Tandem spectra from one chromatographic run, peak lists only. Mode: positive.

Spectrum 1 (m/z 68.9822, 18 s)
55.9364	999

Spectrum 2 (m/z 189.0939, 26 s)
55.9317	360
71.9298	260
72.9367	999
75.0210	370
88.0169	289
119.0336	406
128.8970	389
155.9005	448

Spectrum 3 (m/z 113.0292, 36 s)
50.0087	735
51.0149	516
54.0274	510
55.9278	999
56.9719	456
57.9291	222
57.9810	252
58.9881	333
62.0091	654

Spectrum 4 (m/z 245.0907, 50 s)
51.0126	158
65.0256	508
66.0287	92
70.0134	51
77.0218	325
91.0350	999
101.0166	47
103.0346	109
115.0309	97
118.0428	48

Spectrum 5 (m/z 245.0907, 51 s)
51.0140	80
65.0255	889
77.0223	345
79.0253	88
91.0355	999
92.0372	64
103.0331	188
130.0352	86
159.0632	82

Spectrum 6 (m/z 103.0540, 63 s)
50.0089	999
51.0163	574
60.9995	55
72.9993	43
74.0067	155

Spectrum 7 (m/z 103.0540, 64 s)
50.0091	999
51.0170	212
74.0051	214

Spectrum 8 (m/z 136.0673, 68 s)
50.0093	286
51.0160	473
53.0058	748
55.9260	408
65.0041	999
65.0339	196
66.0112	638
67.0198	194
74.0041	224
89.0280	244

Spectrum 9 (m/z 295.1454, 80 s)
51.0098	93
53.0246	999
54.0273	152
55.0388	76
56.0342	84
65.0211	95
81.0127	295
91.0291	89
98.0688	170
115.0226	83

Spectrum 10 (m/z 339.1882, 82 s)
78.0336	713
88.0304	478
91.0524	999
96.0804	431
119.0586	360
143.0438	676
153.0567	649
161.0760	467
196.0932	381
205.0804	377

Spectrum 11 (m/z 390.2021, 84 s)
56.0355	155
77.0167	246
84.0217	637
86.0723	240
91.0296	129
93.0423	142
103.0255	813
104.0270	140
120.0482	999
130.0287	88

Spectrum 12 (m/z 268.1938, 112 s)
62.9979	296
65.0121	412
66.0194	266
77.0074	885
91.0179	627
107.0185	574
118.0177	786
167.0058	999
168.0127	668
169.0215	311

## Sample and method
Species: Antarctic bacteria
MS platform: Agilent QTOF
Study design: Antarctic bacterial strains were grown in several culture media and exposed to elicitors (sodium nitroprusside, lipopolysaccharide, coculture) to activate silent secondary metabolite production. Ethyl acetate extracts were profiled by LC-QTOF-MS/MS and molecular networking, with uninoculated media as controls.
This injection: treatment: lipopolysaccharide (LPS); medium: IMA
Title: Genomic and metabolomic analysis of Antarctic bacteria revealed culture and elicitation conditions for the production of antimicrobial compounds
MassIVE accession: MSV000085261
